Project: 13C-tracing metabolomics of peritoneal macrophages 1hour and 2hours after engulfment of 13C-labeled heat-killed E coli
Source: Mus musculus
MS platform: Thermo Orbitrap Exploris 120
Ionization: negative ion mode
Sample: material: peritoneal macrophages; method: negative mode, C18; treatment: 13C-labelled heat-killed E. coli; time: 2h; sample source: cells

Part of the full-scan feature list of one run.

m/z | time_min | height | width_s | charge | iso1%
739.534 | 2.36 | 1.9e5 | 5 | - | -
160.937 | 2.36 | 1.6e5 | 4 | - | -
295.228 | 2.36 | 1.6e5 | 8 | - | -
667.315 | 2.36 | 1.4e5 | 4 | - | -
180.034 | 2.36 | 1.9e5 | 6 | - | -
795.550 | 2.36 | 1.7e5 | 6 | - | -
527.199 | 2.36 | 1.6e5 | 4 | - | -
157.123 | 2.36 | 1.3e5 | 4 | - | -
517.279 | 2.37 | 3.7e5 | 5 | - | -
849.643 | 2.37 | 2.7e5 | 6 | - | -
68.996 | 2.37 | 1.6e5 | 8 | - | -
492.192 | 2.37 | 1.3e5 | 2 | - | -
871.549 | 2.37 | 5.0e5 | 1 | - | -
185.028 | 2.37 | 4.8e5 | 15 | - | -
95.280 | 2.37 | 4.3e5 | 1 | - | -
565.246 | 2.37 | 3.1e5 | 11 | - | -
91.317 | 2.37 | 2.3e5 | 2 | - | -
773.534 | 2.37 | 2.3e5 | 4 | - | -
507.191 | 2.37 | 2.0e5 | 2 | - | -
711.981 | 2.37 | 1.9e5 | 4 | - | -
596.458 | 2.37 | 1.9e5 | 2 | - | -
448.239 | 2.37 | 1.6e5 | 5 | - | -
93.824 | 2.37 | 1.6e5 | 2 | - | -
596.348 | 2.37 | 1.5e5 | 21 | - | -
369.269 | 2.37 | 5.6e5 | 3 | - | -
673.965 | 2.37 | 4.4e5 | 1 | - | -
98.171 | 2.37 | 4.2e5 | 1 | - | -
194.906 | 2.37 | 2.7e5 | 5 | - | -
509.386 | 2.37 | 2.0e5 | 4 | - | -
80.002 | 2.37 | 1.3e5 | 3 | - | -
807.502 | 2.38 | 3.1e5 | 2 | - | -
98.283 | 2.38 | 2.0e5 | 1 | - | -
382.264 | 2.38 | 1.7e5 | 14 | - | -
762.584 | 2.38 | 1.3e5 | 4 | - | -
351.231 | 2.38 | 1.2e5 | 3 | - | -
213.186 | 2.38 | 4.9e5 | 3 | - | -
200.174 | 2.38 | 4.4e5 | 2 | - | -
607.443 | 2.38 | 2.9e5 | 2 | - | -
770.506 | 2.38 | 2.4e5 | 1 | - | -
673.563 | 2.38 | 2.3e5 | 2 | - | -
91.317 | 2.38 | 2.0e5 | 1 | - | -
587.355 | 2.38 | 1.4e5 | 4 | - | -
756.529 | 2.38 | 1.4e5 | 3 | - | -
412.172 | 2.38 | 1.4e5 | 4 | - | -
347.094 | 2.39 | 1.7e5 | 5 | - | -
335.236 | 2.39 | 1.6e5 | 2 | - | -
97.328 | 2.39 | 3.9e5 | 3 | - | -
293.179 | 2.39 | 2.6e5 | 11 | - | -
742.539 | 2.39 | 1.8e5 | 2 | - | -
561.438 | 2.39 | 1.4e5 | 4 | - | -
491.191 | 2.40 | 5.5e5 | 17 | - | -
161.022 | 2.40 | 2.2e5 | 4 | - | -
506.378 | 2.40 | 1.8e5 | 3 | - | -
369.241 | 2.40 | 1.7e5 | 6 | - | -
586.532 | 2.40 | 1.6e5 | 15 | - | -
135.903 | 2.40 | 1.4e5 | 2 | - | -
155.866 | 2.40 | 5.3e5 | 10 | - | -
297.244 | 2.40 | 5.0e5 | 4 | - | -
909.550 | 2.40 | 4.9e5 | 3 | 1 | 70
893.555 | 2.40 | 1.7e5 | 2 | - | -
774.544 | 2.40 | 1.7e5 | 9 | - | -
300.263 | 2.40 | 1.5e5 | 3 | - | -
704.569 | 2.40 | 1.4e5 | 1 | - | -
161.914 | 2.40 | 1.1e5 | 9 | - | -
871.550 | 2.41 | 5.6e5 | 1 | 1 | 64
337.143 | 2.41 | 3.5e5 | 2 | - | -
165.019 | 2.41 | 3.0e5 | 11 | - | -
272.231 | 2.41 | 2.3e5 | 2 | - | -
623.215 | 2.41 | 2.0e5 | 17 | - | -
614.563 | 2.41 | 1.8e5 | 4 | - | -
338.237 | 2.41 | 1.8e5 | 4 | - | -
140.986 | 2.41 | 1.7e5 | 2 | - | -
404.140 | 2.41 | 1.4e5 | 6 | - | -
110.811 | 2.41 | 1.0e5 | 5 | - | -
343.177 | 2.41 | 3.7e5 | 15 | - | -
408.269 | 2.41 | 3.4e5 | 5 | - | -
389.288 | 2.41 | 2.9e5 | 2 | - | -
91.317 | 2.41 | 2.5e5 | 5 | - | -
591.334 | 2.41 | 2.1e5 | 25 | - | -
458.261 | 2.41 | 2.0e5 | 22 | - | -
298.156 | 2.41 | 2.0e5 | 12 | - | -
773.633 | 2.41 | 1.8e5 | 2 | - | -
448.187 | 2.41 | 1.6e5 | 5 | - | -
670.300 | 2.41 | 1.5e5 | 9 | - | -
678.452 | 2.41 | 1.4e5 | 5 | - | -
611.401 | 2.41 | 1.4e5 | 2 | - | -
598.370 | 2.41 | 1.3e5 | 2 | - | -
333.220 | 2.41 | 1.3e5 | 4 | - | -
159.943 | 2.41 | 1.2e5 | 4 | - | -
326.188 | 2.42 | 4.6e5 | 20 | - | -
426.188 | 2.42 | 4.2e5 | 3 | - | -
455.278 | 2.42 | 3.3e5 | 5 | - | -
89.024 | 2.42 | 2.2e5 | 12 | - | -
180.034 | 2.42 | 1.8e5 | 20 | - | -
80.975 | 2.42 | 1.6e5 | 6 | - | -
723.498 | 2.42 | 1.4e5 | 5 | - | -
305.216 | 2.42 | 1.4e5 | 2 | - | -
531.248 | 2.42 | 1.3e5 | 2 | - | -
461.349 | 2.42 | 1.2e5 | 1 | - | -
277.184 | 2.42 | 5.5e5 | 43 | - | -
447.244 | 2.42 | 3.2e5 | 16 | - | -
128.035 | 2.42 | 2.1e5 | 3 | - | -
698.513 | 2.42 | 1.2e5 | 4 | - | -
95.504 | 2.42 | 1.2e5 | 1 | - | -
469.293 | 2.42 | 3.2e5 | 5 | - | -
395.239 | 2.42 | 1.0e5 | 1 | - | -
97.328 | 2.43 | 4.0e5 | 1 | - | -
847.550 | 2.43 | 2.8e5 | 1 | - | -
266.151 | 2.43 | 2.0e5 | 14 | - | -
93.824 | 2.43 | 1.4e5 | 14 | - | -
375.277 | 2.43 | 4.3e5 | 5 | - | -
483.041 | 2.43 | 2.5e5 | 2 | - | -
769.503 | 2.43 | 2.2e5 | 2 | - | -
739.535 | 2.43 | 1.7e5 | 4 | - | -
714.508 | 2.43 | 1.7e5 | 9 | - | -
365.211 | 2.43 | 1.5e5 | 2 | - | -
225.186 | 2.44 | 2.9e5 | 3 | - | -
402.141 | 2.44 | 2.5e5 | 10 | - | -
674.467 | 2.44 | 2.2e5 | 3 | - | -
686.470 | 2.44 | 2.0e5 | 11 | - | -
443.223 | 2.44 | 1.9e5 | 2 | - | -
66.010 | 2.44 | 1.9e5 | 13 | - | -
121.016 | 2.44 | 1.4e5 | 5 | - | -
857.676 | 2.44 | 1.2e5 | 2 | - | -
369.301 | 2.44 | 3.5e5 | 3 | - | -
459.255 | 2.44 | 3.5e5 | 4 | - | -
299.202 | 2.44 | 3.2e5 | 2 | - | -
345.174 | 2.44 | 2.3e5 | 14 | - | -
698.471 | 2.44 | 2.1e5 | 10 | - | -
256.236 | 2.44 | 2.0e5 | 10 | - | -
629.497 | 2.44 | 2.0e5 | 2 | - | -
309.174 | 2.44 | 1.6e5 | 3 | - | -
712.989 | 2.44 | 1.4e5 | 3 | - | -
240.077 | 2.44 | 1.3e5 | 2 | - | -
127.001 | 2.44 | 1.2e5 | 8 | - | -
85.725 | 2.45 | 3.1e5 | 2 | - | -
340.203 | 2.45 | 2.8e5 | 2 | - | -
402.145 | 2.45 | 2.0e5 | 3 | - | -
547.422 | 2.45 | 1.7e5 | 4 | - | -
523.341 | 2.45 | 1.2e5 | 1 | - | -
389.280 | 2.45 | 1.0e5 | 2 | - | -
368.249 | 2.45 | 9.3e4 | 2 | - | -
435.164 | 2.45 | 8.6e4 | 2 | - | -
871.534 | 2.45 | 5.5e5 | 2 | 1 | 53
135.945 | 2.45 | 5.4e5 | 19 | - | -
647.306 | 2.45 | 4.0e5 | 8 | - | -
383.257 | 2.45 | 2.6e5 | 9 | - | -
420.154 | 2.45 | 2.4e5 | 1 | - | -
751.587 | 2.45 | 2.3e5 | 4 | - | -
788.523 | 2.45 | 1.4e5 | 2 | - | -
507.191 | 2.45 | 1.4e5 | 4 | - | -
173.046 | 2.45 | 1.3e5 | 2 | - | -
100.934 | 2.45 | 1.3e5 | 3 | - | -
612.331 | 2.45 | 1.2e5 | 7 | - | -
97.328 | 2.46 | 3.3e5 | 3 | - | -
471.274 | 2.46 | 2.5e5 | 10 | - | -
733.434 | 2.46 | 1.9e5 | 10 | - | -
685.964 | 2.46 | 1.6e5 | 2 | - | -
792.553 | 2.46 | 1.4e5 | 3 | - | -
757.524 | 2.46 | 1.4e5 | 2 | - | -
598.370 | 2.46 | 1.2e5 | 2 | - | -
501.248 | 2.46 | 1.2e5 | 3 | - | -
742.539 | 2.46 | 9.5e4 | 3 | - | -
602.358 | 2.46 | 9.2e4 | 2 | - | -
134.897 | 2.46 | 3.2e5 | 2 | - | -
732.439 | 2.46 | 2.0e5 | 10 | - | -
248.973 | 2.46 | 2.0e5 | 5 | - | -
227.202 | 2.46 | 1.7e5 | 4 | - | -
284.268 | 2.46 | 1.7e5 | 4 | - | -
462.299 | 2.46 | 1.6e5 | 4 | - | -
593.950 | 2.46 | 1.6e5 | 6 | - | -
127.341 | 2.46 | 1.2e5 | 9 | - | -
409.291 | 2.46 | 2.9e5 | 13 | - | -
236.096 | 2.46 | 2.6e5 | 10 | - | -
648.308 | 2.46 | 1.7e5 | 9 | - | -
346.171 | 2.47 | 1.5e5 | 2 | - | -
387.294 | 2.47 | 1.4e5 | 5 | - | -
873.565 | 2.47 | 3.3e5 | 1 | - | -
94.925 | 2.47 | 2.4e5 | 8 | - | -
816.576 | 2.47 | 1.9e5 | 5 | - | -
377.273 | 2.47 | 1.6e5 | 6 | - | -
399.252 | 2.48 | 5.0e5 | 10 | - | -
134.897 | 2.48 | 4.1e5 | 3 | - | -
299.099 | 2.48 | 4.0e5 | 8 | - | -
794.547 | 2.48 | 3.3e5 | 8 | 1 | 60
91.317 | 2.48 | 2.9e5 | 3 | - | -
251.096 | 2.48 | 2.4e5 | 3 | - | -
365.284 | 2.48 | 2.2e5 | 5 | - | -
847.550 | 2.48 | 2.0e5 | 2 | 1 | 67
845.635 | 2.48 | 1.8e5 | 6 | - | -
430.215 | 2.48 | 1.8e5 | 15 | - | -
492.192 | 2.48 | 1.4e5 | 12 | - | -
339.231 | 2.48 | 2.5e5 | 8 | - | -
301.217 | 2.48 | 2.2e5 | 1 | - | -
443.222 | 2.48 | 1.8e5 | 2 | - | -
128.035 | 2.48 | 1.5e5 | 15 | - | -
112.999 | 2.48 | 1.2e5 | 3 | - | -
160.911 | 2.48 | 1.1e5 | 3 | - | -
734.498 | 2.48 | 9.1e4 | 3 | - | -
369.241 | 2.49 | 1.5e5 | 5 | - | -
389.282 | 2.49 | 1.4e5 | 2 | - | -
202.076 | 2.49 | 1.1e5 | 5 | - | -
666.319 | 2.49 | 9.8e4 | 2 | - | -
240.077 | 2.49 | 1.1e5 | 2 | - | -
475.382 | 2.49 | 8.5e4 | 3 | - | -
291.200 | 2.50 | 3.7e5 | 21 | - | -
366.217 | 2.50 | 2.1e5 | 4 | - | -
285.244 | 2.50 | 2.0e5 | 4 | - | -
160.038 | 2.50 | 1.4e5 | 10 | - | -
468.235 | 2.50 | 1.3e5 | 1 | - | -
505.375 | 2.50 | 1.2e5 | 2 | - | -
91.816 | 2.50 | 1.2e5 | 6 | - | -
551.158 | 2.50 | 1.1e5 | 2 | - | -
757.528 | 2.50 | 9.7e4 | 2 | - | -
156.866 | 2.50 | 9.1e4 | 2 | - | -
551.131 | 2.50 | 5.1e5 | 3 | 1 | 47
155.002 | 2.50 | 5.0e5 | 21 | - | -
497.093 | 2.50 | 3.7e5 | 2 | - | -
779.571 | 2.50 | 2.3e5 | 13 | - | -
499.090 | 2.50 | 1.8e5 | 1 | - | -
160.937 | 2.50 | 1.7e5 | 5 | - | -
140.986 | 2.50 | 1.6e5 | 12 | - | -
641.573 | 2.50 | 1.4e5 | 4 | - | -
239.060 | 2.50 | 1.2e5 | 2 | - | -
872.695 | 2.50 | 1.0e5 | 3 | - | -
305.216 | 2.50 | 8.8e4 | 4 | - | -
160.868 | 2.50 | 7.5e4 | 2 | - | -
509.342 | 2.51 | 2.4e5 | 6 | - | -
525.374 | 2.51 | 1.0e5 | 2 | - | -
517.261 | 2.51 | 4.0e5 | 14 | - | -
413.246 | 2.51 | 1.8e5 | 1 | - | -
309.174 | 2.51 | 1.5e5 | 10 | - | -
404.328 | 2.51 | 1.2e5 | 3 | - | -
278.051 | 2.51 | 1.1e5 | 3 | - | -
823.581 | 2.51 | 1.0e5 | 2 | - | -
845.554 | 2.51 | 2.9e5 | 2 | 1 | 72
110.976 | 2.51 | 2.2e5 | 4 | - | -
501.229 | 2.51 | 1.5e5 | 6 | - | -
712.988 | 2.51 | 1.5e5 | 2 | - | -
339.291 | 2.52 | 2.9e5 | 1 | - | -
402.144 | 2.52 | 2.5e5 | 5 | - | -
575.175 | 2.52 | 2.2e5 | 2 | - | -
649.303 | 2.52 | 1.9e5 | 10 | - | -
545.209 | 2.52 | 1.3e5 | 1 | - | -
685.463 | 2.52 | 1.2e5 | 6 | - | -
312.172 | 2.52 | 4.5e5 | 24 | - | -
493.188 | 2.52 | 2.8e5 | 8 | - | -
775.548 | 2.52 | 1.6e5 | 5 | - | -
159.942 | 2.52 | 1.6e5 | 23 | - | -
169.834 | 2.52 | 1.5e5 | 4 | - | -
375.268 | 2.52 | 1.4e5 | 1 | - | -
844.543 | 2.52 | 1.3e5 | 2 | - | -
393.312 | 2.52 | 1.3e5 | 2 | - | -
437.305 | 2.52 | 1.1e5 | 3 | - | -
660.380 | 2.52 | 1.1e5 | 2 | - | -
822.438 | 2.52 | 1.0e5 | 2 | - | -
92.928 | 2.53 | 3.0e5 | 14 | - | -
375.278 | 2.53 | 2.9e5 | 3 | - | -
504.211 | 2.53 | 2.2e5 | 9 | - | -
65.260 | 2.53 | 2.1e5 | 78 | - | -
65.014 | 2.53 | 2.0e5 | 15 | - | -
88.004 | 2.53 | 1.9e5 | 9 | - | -
448.187 | 2.53 | 1.5e5 | 10 | - | -
135.042 | 2.53 | 1.4e5 | 10 | - | -
149.995 | 2.53 | 1.4e5 | 2 | - | -
773.634 | 2.53 | 1.1e5 | 5 | - | -
134.897 | 2.53 | 3.6e5 | 4 | - | -
699.478 | 2.53 | 3.2e5 | 8 | 1 | 38
665.317 | 2.53 | 3.1e5 | 3 | - | -
756.529 | 2.53 | 2.1e5 | 5 | - | -
255.088 | 2.53 | 2.0e5 | 11 | - | -
673.481 | 2.53 | 1.9e5 | 8 | - | -
765.527 | 2.53 | 1.6e5 | 5 | - | -
127.341 | 2.53 | 1.5e5 | 4 | - | -
351.231 | 2.53 | 1.5e5 | 6 | - | -
677.448 | 2.53 | 1.4e5 | 2 | - | -
648.308 | 2.53 | 1.4e5 | 2 | - | -
687.477 | 2.53 | 1.2e5 | 2 | - | -
120.032 | 2.54 | 4.0e5 | 13 | - | -
795.518 | 2.54 | 2.7e5 | 1 | - | -
389.288 | 2.54 | 2.4e5 | 2 | - | -
121.016 | 2.54 | 2.1e5 | 6 | - | -
572.482 | 2.54 | 1.7e5 | 3 | - | -
147.019 | 2.54 | 1.6e5 | 5 | - | -
796.545 | 2.54 | 1.1e5 | 2 | - | -
712.487 | 2.54 | 2.2e5 | 4 | - | -
762.529 | 2.54 | 1.6e5 | 24 | - | -
681.551 | 2.54 | 1.6e5 | 6 | - | -
187.098 | 2.55 | 1.6e5 | 6 | - | -
647.466 | 2.55 | 1.4e5 | 5 | - | -
540.329 | 2.55 | 1.2e5 | 6 | - | -
192.083 | 2.55 | 1.2e5 | 4 | - | -
160.868 | 2.55 | 1.1e5 | 3 | - | -
136.863 | 2.55 | 1.1e5 | 3 | - | -
719.487 | 2.56 | 3.4e5 | 1 | - | -
98.618 | 2.56 | 3.2e5 | 2 | - | -
221.390 | 2.56 | 2.0e5 | 1 | - | -
657.529 | 2.56 | 1.9e5 | 2 | - | -
299.259 | 2.56 | 1.5e5 | 2 | - | -
125.900 | 2.56 | 1.5e5 | 6 | - | -
363.210 | 2.56 | 4.0e5 | 2 | - | -
365.207 | 2.56 | 2.1e5 | 2 | - | -
160.937 | 2.56 | 1.7e5 | 3 | - | -
809.519 | 2.56 | 1.7e5 | 4 | - | -
185.075 | 2.56 | 1.4e5 | 2 | - | -
411.288 | 2.56 | 1.3e5 | 7 | - | -
239.202 | 2.56 | 1.2e5 | 2 | - | -
518.281 | 2.56 | 9.2e4 | 2 | - | -
97.328 | 2.57 | 2.5e5 | 1 | - | -
171.103 | 2.57 | 1.5e5 | 5 | - | -
656.459 | 2.57 | 1.3e5 | 3 | - | -
160.911 | 2.57 | 1.1e5 | 2 | - | -
134.866 | 2.57 | 1.1e5 | 1 | - | -
943.508 | 2.57 | 1.4e5 | 2 | - | -
393.313 | 2.57 | 1.1e5 | 2 | - | -
698.470 | 2.57 | 1.1e5 | 5 | - | -
823.644 | 2.57 | 1.0e5 | 3 | - | -
457.275 | 2.57 | 8.2e4 | 3 | - | -
126.905 | 2.58 | 1.3e5 | 8 | - | -
429.245 | 2.58 | 8.5e4 | 2 | - | -
241.073 | 2.58 | 2.6e5 | 3 | - | -
712.988 | 2.58 | 1.9e5 | 2 | - | -
686.972 | 2.58 | 1.6e5 | 6 | - | -
147.959 | 2.58 | 1.4e5 | 9 | - | -
80.002 | 2.58 | 1.1e5 | 3 | - | -
467.301 | 2.58 | 1.0e5 | 4 | - | -
284.268 | 2.58 | 7.0e4 | 2 | - | -
530.302 | 2.59 | 2.9e5 | 6 | - | -
298.156 | 2.59 | 2.0e5 | 3 | - | -
362.281 | 2.59 | 1.6e5 | 2 | - | -
199.007 | 2.59 | 1.3e5 | 18 | - | -
125.900 | 2.59 | 1.3e5 | 3 | - | -
466.310 | 2.59 | 1.3e5 | 5 | - | -
779.517 | 2.59 | 1.1e5 | 2 | - | -
507.191 | 2.59 | 1.0e5 | 2 | - | -
134.897 | 2.59 | 3.6e5 | 2 | - | -
241.217 | 2.59 | 2.4e5 | 3 | - | -
372.294 | 2.59 | 1.1e5 | 3 | - | -
742.539 | 2.59 | 9.4e4 | 2 | - | -
173.082 | 2.59 | 7.7e4 | 2 | - | -
134.891 | 2.60 | 1.4e5 | 4 | - | -
587.324 | 2.60 | 1.0e5 | 2 | - | -
129.056 | 2.60 | 9.2e4 | 2 | - | -
509.386 | 2.60 | 2.6e5 | 12 | - | -
564.344 | 2.60 | 1.8e5 | 4 | - | -
611.329 | 2.60 | 2.5e5 | 2 | - | -
818.488 | 2.60 | 1.6e5 | 2 | - | -
525.357 | 2.60 | 1.6e5 | 4 | - | -
448.239 | 2.60 | 1.4e5 | 3 | - | -
817.536 | 2.60 | 1.1e5 | 1 | - | -
202.970 | 2.60 | 9.8e4 | 3 | - | -
666.319 | 2.60 | 9.3e4 | 2 | - | -
144.041 | 2.60 | 7.2e4 | 2 | - | -
93.021 | 2.61 | 2.0e5 | 19 | - | -
700.483 | 2.61 | 1.8e5 | 2 | - | -
278.050 | 2.61 | 1.6e5 | 3 | - | -
369.241 | 2.61 | 1.5e5 | 4 | - | -
248.973 | 2.61 | 1.5e5 | 6 | - | -
813.547 | 2.61 | 1.3e5 | 4 | - | -
159.066 | 2.61 | 1.0e5 | 2 | - | -
771.518 | 2.61 | 5.1e5 | 2 | 1 | 67
699.478 | 2.61 | 2.3e5 | 9 | - | -
256.236 | 2.61 | 1.3e5 | 5 | - | -
821.567 | 2.61 | 1.2e5 | 2 | - | -
492.192 | 2.61 | 1.0e5 | 2 | - | -
602.357 | 2.61 | 9.8e4 | 4 | - | -
711.979 | 2.61 | 9.8e4 | 2 | - | -
734.498 | 2.61 | 8.3e4 | 2 | - | -
330.292 | 2.62 | 1.8e5 | 4 | - | -
411.288 | 2.62 | 1.3e5 | 6 | - | -
698.973 | 2.62 | 1.2e5 | 4 | - | -
594.452 | 2.62 | 9.8e4 | 4 | - | -
72.993 | 2.62 | 1.6e5 | 11 | - | -
866.591 | 2.62 | 9.3e4 | 2 | - | -
509.386 | 2.63 | 2.6e5 | 2 | - | -
134.865 | 2.63 | 1.8e5 | 11 | - | -
712.988 | 2.63 | 1.7e5 | 3 | - | -
873.458 | 2.63 | 1.5e5 | 2 | - | -
518.281 | 2.63 | 1.4e5 | 24 | - | -
127.341 | 2.63 | 1.3e5 | 1 | - | -
85.949 | 2.63 | 3.2e5 | 2 | - | -
764.524 | 2.63 | 2.8e5 | 4 | - | -
248.582 | 2.63 | 2.7e5 | 2 | - | -
66.010 | 2.63 | 2.3e5 | 3 | - | -
521.397 | 2.63 | 1.6e5 | 15 | - | -
821.649 | 2.63 | 1.6e5 | 4 | - | -
681.552 | 2.63 | 1.5e5 | 2 | - | -
547.422 | 2.63 | 1.4e5 | 22 | - | -
125.900 | 2.63 | 1.4e5 | 6 | - | -
506.209 | 2.63 | 1.2e5 | 1 | - | -
389.296 | 2.64 | 5.1e5 | 7 | - | -
673.463 | 2.64 | 3.1e5 | 3 | - | -
509.342 | 2.64 | 2.6e5 | 9 | - | -
97.328 | 2.64 | 2.4e5 | 3 | - | -
381.241 | 2.64 | 1.7e5 | 6 | - | -
375.281 | 2.64 | 1.6e5 | 3 | - | -
536.406 | 2.64 | 1.5e5 | 4 | - | -
372.294 | 2.64 | 8.7e4 | 3 | - | -
871.571 | 2.64 | 4.6e5 | 3 | - | -
897.586 | 2.64 | 4.5e5 | 2 | 1 | 63
